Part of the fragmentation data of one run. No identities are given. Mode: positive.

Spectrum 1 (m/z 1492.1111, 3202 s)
718.612  97%
719.633  100%
720.664  21%
732.712  12%
733.793  13%
772.613  65%
773.634  77%
774.588  23%
786.700  10%
787.659  14%
955.702  10%
956.769  7%
1432.276  10%
1433.375  6%

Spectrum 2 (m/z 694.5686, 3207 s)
104.107  1%
125.000  2%
184.073  100%
185.077  27%
186.077  12%

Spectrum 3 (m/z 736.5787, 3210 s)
184.024  100%
185.128  20%
186.200  5%
294.978  2%
440.532  3%
451.366  3%
478.655  3%
479.450  4%
591.611  4%
595.378  2%
611.681  15%
612.535  59%
613.464  7%
638.663  3%

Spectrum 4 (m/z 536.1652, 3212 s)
149.045  55%
167.055  14%
221.084  11%
223.064  10%
225.043  4%
239.095  5%
281.051  68%
299.062  100%
326.966  4%
341.018  9%
344.977  22%
355.070  3%
359.028  15%
415.037  47%

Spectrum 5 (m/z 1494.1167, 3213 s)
718.757  10%
719.699  17%
720.584  10%
734.751  100%
735.642  28%
748.871  15%
758.688  21%
759.667  41%
760.714  79%
769.632  16%
770.557  8%
773.763  15%
774.700  23%
1110.213  9%

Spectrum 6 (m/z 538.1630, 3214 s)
149.045  100%
151.042  30%
167.055  27%
281.051  54%
282.052  25%
283.048  57%
299.061  74%
300.062  34%
301.059  83%
344.976  18%
345.977  14%
346.974  44%
361.026  14%
417.034  15%

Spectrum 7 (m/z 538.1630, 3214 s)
281.050  8%
282.058  4%
283.027  10%
417.234  1%
504.298  1%
505.154  34%
520.216  5%
521.156  100%

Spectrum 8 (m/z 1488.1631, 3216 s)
718.647  70%
719.626  77%
720.646  17%
732.663  12%
733.643  13%
744.706  6%
768.644  82%
769.636  100%
770.646  26%
782.736  14%
783.669  15%
902.695  7%
952.705  9%
1428.200  8%

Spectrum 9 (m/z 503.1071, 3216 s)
147.066  3%
149.045  100%
167.055  24%
221.084  17%
225.044  2%
239.095  8%
281.051  47%
283.029  2%
299.061  64%
326.965  9%
341.017  8%
344.976  48%
359.028  16%
415.036  18%

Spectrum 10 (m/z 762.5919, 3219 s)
184.048  100%
185.093  31%
186.098  6%
343.338  1%
476.430  2%
498.542  1%
523.510  1%
524.526  2%
621.340  2%
719.654  8%
746.048  1%

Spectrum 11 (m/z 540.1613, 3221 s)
149.045  71%
151.041  54%
281.051  20%
283.048  65%
284.049  19%
285.045  28%
299.061  28%
300.062  26%
301.058  100%
302.060  36%
303.056  38%
346.973  25%
348.972  25%
419.032  51%

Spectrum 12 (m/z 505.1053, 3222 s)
149.045  100%
150.043  14%
151.041  26%
167.055  26%
281.051  25%
283.048  29%
299.062  32%
300.062  20%
301.059  40%
343.014  10%
344.976  20%
346.974  39%
361.026  14%
417.033  39%

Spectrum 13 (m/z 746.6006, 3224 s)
184.027  100%
185.008  19%
186.022  8%
386.179  4%
387.428  2%
481.312  2%
563.544  2%
583.648  2%
605.512  12%
623.543  5%
703.529  72%
704.571  5%

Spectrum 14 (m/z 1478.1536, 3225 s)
718.614  100%
732.635  10%
734.629  21%
743.691  2%
744.622  34%
748.576  4%
758.761  4%
760.600  69%
761.693  2%
774.717  14%
901.874  3%
917.731  4%
943.716  9%
1419.063  7%

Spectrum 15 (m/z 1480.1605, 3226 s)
718.656  96%
719.663  100%
720.631  17%
733.724  13%
734.651  20%
735.638  18%
744.648  26%
745.678  32%
760.571  64%
761.637  73%
762.704  14%
774.665  13%
775.635  17%
944.706  12%

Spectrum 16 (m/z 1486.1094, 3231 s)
692.596  30%
718.653  100%
732.822  10%
742.730  10%
744.673  28%
758.747  6%
760.670  8%
761.651  7%
768.726  96%
782.761  9%
794.651  17%
901.674  8%
951.743  5%
1427.221  11%

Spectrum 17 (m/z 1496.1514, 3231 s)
734.657  82%
735.642  83%
736.643  12%
748.760  12%
749.654  16%
760.661  82%
761.657  100%
762.644  17%
774.755  12%
775.699  15%
917.710  6%
918.746  5%
944.701  7%
1436.233  9%

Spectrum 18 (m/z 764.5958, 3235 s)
104.107  1%
125.000  3%
184.073  100%
185.077  42%
186.078  44%
187.081  10%
188.082  2%

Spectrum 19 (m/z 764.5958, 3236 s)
183.991  100%
185.110  44%
186.081  51%
187.077  11%
188.155  2%
478.318  3%
498.432  3%
579.688  3%
666.481  10%
667.599  4%
705.669  40%
721.597  3%
737.262  3%
746.719  2%

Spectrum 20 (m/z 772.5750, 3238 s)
184.038  100%
185.113  8%
186.067  5%
386.198  5%
412.422  3%
478.348  2%
481.260  3%
507.458  2%
631.574  14%
644.314  4%
649.592  8%
713.643  3%
729.540  93%
730.322  2%

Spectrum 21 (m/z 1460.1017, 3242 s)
633.646  18%
692.541  7%
716.498  14%
718.677  60%
732.648  40%
742.627  23%
744.739  94%
756.542  23%
758.476  32%
768.714  100%
769.549  11%
830.441  5%
925.965  17%
1401.143  30%

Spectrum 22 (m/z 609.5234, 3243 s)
189.114  8%
213.257  7%
229.257  14%
269.298  14%
279.328  100%
285.226  12%
287.283  10%
305.269  42%
311.233  14%
313.352  9%
327.407  24%
517.816  10%
519.480  7%
591.567  43%

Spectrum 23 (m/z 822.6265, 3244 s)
184.024  63%
185.098  11%
186.035  4%
371.956  2%
540.425  2%
565.221  2%
566.420  6%
637.654  5%
639.542  100%
640.469  5%
682.610  3%
763.461  41%
764.910  3%
822.630  14%

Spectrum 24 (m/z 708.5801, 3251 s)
185.065  9%
186.224  5%
266.100  9%
268.291  11%
269.318  12%
321.225  2%
388.302  11%
562.381  82%
563.294  21%
583.757  4%
584.612  100%
586.071  12%
652.459  4%

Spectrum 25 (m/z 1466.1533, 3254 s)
706.609  100%
707.611  37%
720.579  11%
721.690  5%
760.619  68%
761.619  31%
774.693  12%
775.703  6%
845.704  2%
889.632  3%
943.720  11%
944.689  5%
1407.157  4%
1408.182  3%

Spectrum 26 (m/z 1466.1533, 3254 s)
704.656  4%
706.609  100%
720.007  3%
720.749  13%
746.741  2%
760.622  69%
761.785  7%
762.762  4%
774.712  11%
791.734  2%
889.947  3%
943.685  10%
945.974  2%
1407.078  5%

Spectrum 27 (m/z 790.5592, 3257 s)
506.321  4%
605.764  17%
608.217  5%
649.650  11%
692.587  4%
731.533  100%

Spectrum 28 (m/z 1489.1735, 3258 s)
718.779  27%
719.637  18%
730.780  69%
744.736  100%
745.769  90%
746.740  15%
758.572  20%
759.752  21%
760.656  97%
770.646  25%
771.810  18%
772.737  9%
774.716  17%
927.854  15%

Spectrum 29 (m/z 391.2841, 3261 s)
95.086  1%
109.101  1%
149.023  11%
293.303  100%
391.280  30%

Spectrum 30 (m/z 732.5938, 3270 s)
184.235  54%
292.722  4%
608.572  38%
609.732  100%
716.734  15%

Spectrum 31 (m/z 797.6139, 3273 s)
183.961  67%
186.005  2%
412.346  3%
504.427  4%
507.501  4%
532.460  2%
613.625  7%
615.563  5%
657.682  7%
675.640  4%
724.429  3%
739.544  100%
755.541  26%
780.645  2%

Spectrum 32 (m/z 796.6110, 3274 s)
184.008  100%
185.013  29%
186.075  14%
509.462  2%
510.593  2%
589.678  1%
611.267  1%
613.691  1%
653.728  2%
654.865  6%
655.738  22%
668.279  2%
737.625  4%
753.701  2%

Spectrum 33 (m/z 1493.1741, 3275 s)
706.621  51%
707.714  57%
732.623  28%
733.660  38%
734.647  75%
748.685  12%
760.669  100%
761.599  23%
774.778  19%
786.689  39%
787.665  49%
801.761  15%
917.787  9%
943.752  11%

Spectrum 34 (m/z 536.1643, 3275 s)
149.045  62%
167.055  17%
221.084  12%
223.064  11%
225.043  6%
239.095  5%
281.051  67%
299.061  100%
326.966  6%
341.018  8%
344.976  31%
355.070  3%
359.028  15%
415.036  33%

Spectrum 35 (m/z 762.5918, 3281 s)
183.997  100%
185.005  29%
186.008  11%
378.256  23%
385.265  8%
497.453  1%
744.670  4%

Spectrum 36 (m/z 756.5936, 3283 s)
184.120  22%
457.243  14%
474.280  8%
490.471  8%
551.416  13%
611.677  22%
631.615  7%
633.748  100%
637.673  11%
697.666  9%
698.647  17%
712.680  10%
713.625  46%
714.695  9%

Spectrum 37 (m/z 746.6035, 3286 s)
184.077  100%
185.122  30%
186.197  4%
306.096  2%
509.415  2%
516.142  2%
583.816  4%
605.700  7%
623.755  8%
687.391  1%
703.681  25%

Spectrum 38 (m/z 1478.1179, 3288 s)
692.658  30%
706.684  5%
718.635  84%
732.592  19%
733.732  4%
734.638  5%
744.615  9%
760.623  100%
774.698  12%
786.727  30%
800.711  9%
943.560  15%
969.883  4%
1419.346  7%

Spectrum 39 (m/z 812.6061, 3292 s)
183.985  81%
184.975  25%
186.077  7%
525.547  6%
619.874  8%
627.663  7%
630.765  22%
631.662  23%
632.791  100%
634.802  11%
650.721  59%
714.555  6%
725.605  18%
753.683  20%

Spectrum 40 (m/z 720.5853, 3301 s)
184.078  100%
184.985  4%
379.306  7%
578.358  11%
596.571  7%
675.789  2%
677.749  5%
689.936  5%
702.626  27%

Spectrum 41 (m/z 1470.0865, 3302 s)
184.073  100%
185.077  15%
263.012  7%
286.794  7%
303.734  7%
427.843  7%
661.938  6%
764.948  6%
1159.982  7%
1263.117  8%
1263.447  10%
1268.569  10%
1268.794  7%
1297.251  24%

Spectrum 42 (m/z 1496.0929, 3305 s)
708.790  18%
732.755  14%
733.653  58%
734.696  94%
735.695  85%
736.607  22%
749.778  20%
760.645  100%
761.637  89%
762.719  47%
774.676  15%
775.658  22%
788.813  28%
1436.133  17%

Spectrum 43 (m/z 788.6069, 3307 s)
184.021  100%
185.021  28%
186.078  12%
404.436  1%
505.423  1%
524.311  2%

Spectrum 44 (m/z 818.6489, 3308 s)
184.138  100%
471.429  6%
552.552  74%
635.438  18%
636.542  6%
677.596  28%
708.056  4%
721.017  12%
758.627  13%
759.674  60%

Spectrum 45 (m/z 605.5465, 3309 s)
135.131  7%
149.059  9%
247.276  20%
248.277  12%
249.210  10%
265.225  100%
266.245  89%
267.223  39%
321.240  20%
322.267  18%
323.330  10%
530.550  14%
531.547  26%
548.556  6%

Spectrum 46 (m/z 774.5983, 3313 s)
166.093  4%
184.062  100%
185.117  3%
197.099  6%
197.959  3%
412.486  3%
514.216  3%
522.694  2%
633.555  3%
651.142  4%
715.427  8%
731.520  23%
746.410  3%
757.171  4%

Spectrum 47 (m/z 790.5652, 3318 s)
183.990  6%
185.030  2%
186.015  2%
506.282  1%
605.583  30%
627.562  1%
649.548  99%
650.412  2%
667.579  7%
731.540  7%
747.529  100%
748.738  2%
772.730  1%

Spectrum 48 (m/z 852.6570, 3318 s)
184.153  49%
508.350  20%
511.350  79%
512.275  74%
568.383  64%
667.698  78%
668.817  69%
669.657  100%
711.670  75%
729.622  24%
730.409  45%
754.615  21%
793.603  90%
834.593  20%

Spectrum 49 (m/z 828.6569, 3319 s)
179.196  10%
184.132  40%
369.391  8%
395.287  8%
460.545  14%
490.147  26%
543.286  18%
643.625  7%
645.579  12%
730.735  23%
769.505  100%
785.482  9%
786.730  12%
811.077  7%

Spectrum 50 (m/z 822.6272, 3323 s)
184.014  100%
185.006  22%
186.108  5%
637.653  1%
639.659  16%
680.680  3%
681.696  2%
724.729  2%
763.629  4%

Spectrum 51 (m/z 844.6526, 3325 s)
184.057  24%
309.258  2%
377.421  2%
453.374  3%
481.021  3%
502.518  5%
516.277  3%
640.577  2%
659.957  4%
662.216  3%
703.677  25%
785.551  100%
801.503  4%
826.644  13%

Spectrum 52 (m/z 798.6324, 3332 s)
184.029  100%
185.044  28%
186.011  11%
187.127  5%
264.224  5%
507.494  6%
542.412  7%
657.793  8%
675.936  6%
700.524  6%
739.369  75%
740.032  9%
755.557  41%
780.653  6%

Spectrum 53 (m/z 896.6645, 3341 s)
403.132  18%
464.446  21%
465.436  22%
484.468  32%
490.510  20%
504.398  20%
505.387  29%
519.495  16%
587.728  18%
592.510  25%
691.783  19%
809.459  16%
836.626  100%
878.970  37%

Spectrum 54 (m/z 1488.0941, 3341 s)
603.673  51%
692.804  7%
718.708  83%
719.650  8%
732.643  14%
744.599  51%
768.594  12%
769.639  14%
770.649  100%
782.579  7%
784.797  14%
796.753  9%
901.724  8%
953.800  5%

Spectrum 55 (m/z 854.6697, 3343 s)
464.502  47%
465.453  21%
478.475  72%
544.208  35%
576.719  78%
600.184  46%
668.420  59%
669.626  58%
692.814  31%
780.821  59%
795.631  100%
798.899  47%
823.400  34%
837.217  22%

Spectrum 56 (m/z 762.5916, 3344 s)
184.019  100%
184.987  27%
186.168  17%
462.705  5%
496.372  1%
509.224  5%
621.560  4%

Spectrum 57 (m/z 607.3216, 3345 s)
223.052  17%
224.055  17%
242.066  8%
279.114  56%
280.118  73%
281.120  41%
297.124  10%
298.128  15%
299.130  9%
336.180  7%
344.089  9%
495.196  9%
551.260  7%
607.321  100%

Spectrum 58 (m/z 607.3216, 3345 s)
271.176  18%
272.182  25%
273.202  19%
279.087  26%
280.094  36%
281.119  22%
298.111  20%
335.152  36%
336.170  62%
337.162  58%
494.260  16%
495.238  33%
550.336  23%
551.281  100%

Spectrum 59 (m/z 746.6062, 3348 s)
183.997  81%
185.004  15%
186.102  4%
505.372  1%
506.344  1%
603.575  8%
604.631  17%
605.565  100%
606.207  3%
703.501  1%
746.602  2%

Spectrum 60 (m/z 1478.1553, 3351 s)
692.659  6%
718.631  100%
719.617  16%
732.637  35%
733.656  20%
734.726  8%
744.653  17%
745.637  14%
758.640  27%
759.693  28%
760.624  90%
774.666  14%
943.707  8%
1419.276  7%

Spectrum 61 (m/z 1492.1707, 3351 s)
718.595  84%
720.697  7%
732.662  35%
744.702  13%
745.701  8%
746.739  14%
748.669  11%
760.668  15%
771.600  11%
772.719  8%
774.544  100%
788.810  13%
957.700  8%
1433.010  8%

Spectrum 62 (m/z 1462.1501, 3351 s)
718.611  88%
719.584  1%
732.623  13%
744.641  100%
745.413  3%
758.656  13%
770.705  1%
901.736  6%
927.674  8%
1403.248  5%

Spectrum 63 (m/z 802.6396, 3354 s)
184.086  100%
185.061  23%
186.043  11%
390.406  4%
416.357  2%
464.377  3%
522.744  3%
617.816  4%
661.856  2%
704.677  7%
743.670  2%
759.646  3%
784.724  4%
802.629  4%

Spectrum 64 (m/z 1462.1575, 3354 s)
718.653  63%
719.663  66%
720.633  66%
732.659  11%
733.655  10%
734.667  7%
744.653  100%
745.634  75%
746.648  18%
758.649  17%
759.644  11%
902.694  6%
927.651  8%
1404.165  6%

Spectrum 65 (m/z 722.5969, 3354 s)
104.107  1%
125.000  3%
184.073  100%
185.077  25%
186.078  10%

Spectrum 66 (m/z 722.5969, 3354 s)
184.065  100%
185.088  32%
186.069  17%
327.173  2%
367.331  2%
472.056  5%
480.478  10%
481.426  2%
539.568  7%
576.676  16%
598.773  11%
599.525  27%
625.390  7%
626.134  6%

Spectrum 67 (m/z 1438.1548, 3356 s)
692.615  1%
693.748  2%
718.609  97%
719.638  48%
720.640  100%
732.643  15%
733.696  7%
734.636  12%
803.740  2%
901.679  10%
902.680  5%
903.784  4%
1378.251  2%
1379.213  5%

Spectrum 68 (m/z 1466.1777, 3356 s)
718.582  7%
719.687  10%
720.645  99%
721.633  100%
722.615  23%
734.736  12%
735.760  11%
744.660  51%
745.663  73%
746.660  32%
747.728  10%
758.691  9%
759.685  15%
928.701  8%

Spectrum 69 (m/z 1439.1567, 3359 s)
718.695  15%
719.755  19%
720.698  100%
721.689  27%
722.744  4%
732.675  3%
733.747  3%
734.696  15%
735.681  3%
901.735  2%
902.768  3%
903.748  8%
1380.096  2%
1381.215  3%

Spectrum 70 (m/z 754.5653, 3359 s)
95.086  4%
121.101  4%
184.073  9%
266.284  5%
267.287  5%
364.262  14%
365.265  15%
366.268  8%
389.305  44%
390.308  100%
391.311  69%
549.526  4%
695.499  16%
754.566  5%

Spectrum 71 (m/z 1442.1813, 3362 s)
720.687  87%
721.650  100%
722.641  22%
723.639  1%
734.697  13%
735.682  17%
736.654  4%
805.828  1%
806.851  2%
903.713  6%
904.709  9%
905.819  3%
1382.178  5%
1383.278  2%

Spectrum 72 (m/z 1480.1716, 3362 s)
718.625  10%
719.670  12%
720.634  100%
721.636  27%
733.666  6%
734.675  19%
735.708  11%
758.675  29%
759.654  32%
760.619  71%
761.639  11%
774.641  13%
943.734  8%
1421.285  6%

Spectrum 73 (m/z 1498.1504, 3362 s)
720.645  43%
721.670  100%
722.653  84%
723.589  26%
775.758  57%
776.763  50%
777.752  36%
790.599  17%
1124.625  31%
1125.748  22%
1137.186  49%
1138.182  35%
1139.024  18%
1438.266  16%

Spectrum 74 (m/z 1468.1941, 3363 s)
720.651  70%
721.659  100%
722.667  72%
723.708  17%
734.698  11%
735.758  16%
746.682  70%
747.672  95%
748.676  55%
760.708  12%
761.720  20%
762.768  10%
905.727  10%
1409.252  12%

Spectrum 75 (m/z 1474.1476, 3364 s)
683.578  13%
722.750  19%
730.701  27%
742.599  26%
744.696  26%
756.688  36%
926.078  13%
1043.617  11%
1101.830  12%
1112.076  16%
1113.226  100%
1113.869  77%
1114.995  29%
1204.449  16%

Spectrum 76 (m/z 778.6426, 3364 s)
95.086  5%
105.070  5%
184.073  100%
185.077  42%
186.078  39%
294.315  6%
295.320  6%
385.274  15%
386.278  18%
387.280  12%
389.306  22%
392.290  5%
393.295  7%
683.493  6%

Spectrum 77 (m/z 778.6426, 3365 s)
184.076  14%
385.357  17%
386.305  38%
387.390  30%
389.395  50%
390.343  76%
392.301  69%
393.315  100%
394.356  58%
416.479  5%
637.686  19%
719.538  11%
749.036  11%
760.702  63%

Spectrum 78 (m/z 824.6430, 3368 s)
184.011  100%
185.091  24%
186.155  8%
262.131  3%
537.735  11%
538.643  3%
639.725  7%
641.595  7%
644.753  5%
683.366  7%
742.660  5%
764.628  6%
765.684  32%
783.370  3%

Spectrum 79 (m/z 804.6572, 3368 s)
104.107  3%
120.966  2%
125.000  7%
146.981  4%
184.073  100%
185.077  17%
186.077  12%
187.223  2%
367.806  1%
405.003  2%
416.135  1%
443.307  1%
662.922  1%
674.882  1%

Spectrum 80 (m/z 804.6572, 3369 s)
184.069  29%
185.195  7%
464.495  13%
465.459  11%
490.598  7%
491.480  5%
550.585  5%
619.714  28%
663.697  6%
687.630  7%
706.671  15%
745.634  100%
746.575  4%
761.466  15%

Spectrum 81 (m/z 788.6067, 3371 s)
184.093  100%
186.152  5%
323.351  11%
490.267  6%
507.170  12%
626.532  25%
650.380  13%
690.674  28%
745.562  10%

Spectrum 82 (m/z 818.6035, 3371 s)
183.985  20%
399.323  2%
442.267  2%
590.820  2%
613.700  4%
635.476  4%
639.293  1%
677.785  2%
695.734  3%
759.594  100%
801.861  3%

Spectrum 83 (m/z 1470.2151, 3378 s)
720.711  23%
721.648  65%
722.657  82%
723.635  65%
724.719  15%
736.732  17%
746.642  21%
747.698  69%
748.750  100%
749.760  49%
750.726  23%
761.591  15%
762.770  13%
763.791  12%

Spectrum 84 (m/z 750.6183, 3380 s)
104.107  1%
125.000  3%
184.073  100%
185.077  42%
186.077  45%
187.081  11%
188.082  1%

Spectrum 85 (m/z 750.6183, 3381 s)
183.991  100%
185.082  55%
186.080  52%
187.075  14%
331.281  4%
361.351  5%
364.258  17%
387.355  8%
390.262  22%
392.317  5%
484.383  6%
537.692  3%
653.675  14%
732.750  5%

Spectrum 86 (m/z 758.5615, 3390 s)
184.052  70%
184.871  2%
294.304  27%
448.441  1%
482.401  1%
561.555  1%
604.635  1%
617.634  100%
618.538  2%
634.607  4%
635.673  2%
699.620  13%
700.604  2%

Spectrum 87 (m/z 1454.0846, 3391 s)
706.566  9%
707.660  77%
720.706  79%
721.693  100%
732.807  56%
733.872  57%
734.730  20%
735.862  29%
746.762  88%
747.799  77%
762.790  9%
904.104  12%
1394.294  14%
1396.309  12%

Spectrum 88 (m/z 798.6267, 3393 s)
184.016  100%
185.005  25%
186.106  11%
414.470  2%
483.518  1%
528.403  2%
591.625  3%
613.876  1%
657.665  14%
675.698  4%
739.681  7%
755.592  37%
768.654  2%
780.729  3%

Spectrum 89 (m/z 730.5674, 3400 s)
97.101  2%
121.101  1%
184.073  100%
265.253  2%
266.260  2%
293.304  2%
339.289  51%
340.292  81%
341.296  50%
348.159  1%
370.781  1%
390.275  7%
391.279  12%
392.282  9%

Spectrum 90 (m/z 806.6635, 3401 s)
325.283  13%
454.686  11%
467.726  22%
598.411  17%
621.830  15%
623.562  43%
626.691  53%
628.842  15%
644.763  34%
663.597  16%
665.660  50%
669.381  20%
708.535  15%
747.664  100%

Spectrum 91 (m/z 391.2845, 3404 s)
133.010  63%
149.074  54%
151.081  28%
206.139  54%
247.193  32%
295.350  100%
308.376  45%
373.661  67%

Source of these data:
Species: Homo sapiens
MS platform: LTQ Orbitrap Velos
Study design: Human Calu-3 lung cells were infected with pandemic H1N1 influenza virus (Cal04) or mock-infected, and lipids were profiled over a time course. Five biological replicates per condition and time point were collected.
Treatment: mock infection
Strain: Calu-3
Material: cultured lung cells, lipid extract
Extract: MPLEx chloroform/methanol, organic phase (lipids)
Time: 7 h
Method: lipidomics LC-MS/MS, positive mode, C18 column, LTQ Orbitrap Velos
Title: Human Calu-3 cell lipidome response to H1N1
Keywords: omics, lipidomics, H7N9
